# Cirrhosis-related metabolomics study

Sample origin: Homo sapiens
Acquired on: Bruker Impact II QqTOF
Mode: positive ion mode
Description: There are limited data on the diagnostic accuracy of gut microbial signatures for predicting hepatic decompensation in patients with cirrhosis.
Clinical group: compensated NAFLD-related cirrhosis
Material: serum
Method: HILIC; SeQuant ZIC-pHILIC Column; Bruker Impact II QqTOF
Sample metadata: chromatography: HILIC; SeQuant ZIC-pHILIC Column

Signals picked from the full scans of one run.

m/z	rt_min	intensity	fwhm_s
496.292	6.64	1.1e3	20
516.828	6.64	9.4e2	25
680.480	6.64	8.5e2	46
312.129	6.64	8.3e2	10
509.824	6.64	8.1e2	16
706.585	6.64	6.3e2	129
757.552	6.64	5.7e2	72
453.281	6.64	4.9e2	12
378.242	6.64	4.3e2	11
627.896	6.69	9.8e2	27
158.082	6.69	9.4e2	17
731.598	6.69	7.6e2	28
180.087	6.69	7.4e2	21
149.082	6.69	7.2e2	12
496.248	6.69	6.0e2	15
717.592	6.69	4.0e2	27
660.396	6.72	1.4e3	21
626.357	6.72	9.8e2	21
113.060	6.72	4.9e2	37
275.186	6.75	1.8e3	23
128.071	6.75	1.8e3	13
676.316	6.75	1.0e3	18
144.066	6.75	9.4e2	24
296.116	6.75	8.7e2	53
626.891	6.75	6.8e2	23
811.599	6.75	6.6e2	58
415.214	6.75	6.4e2	34
636.407	6.75	5.7e2	19
164.055	6.75	5.7e2	17
186.113	6.80	2.0e3	16
565.354	6.80	1.2e3	30
628.393	6.80	7.9e2	19
732.551	6.80	6.4e2	32
416.213	6.80	5.8e2	16
116.071	6.85	9.7e2	43
151.097	6.85	8.6e2	75
586.365	6.85	7.9e2	33
683.927	6.85	6.3e2	22
202.144	6.85	5.9e2	17
747.477	6.85	5.0e2	12
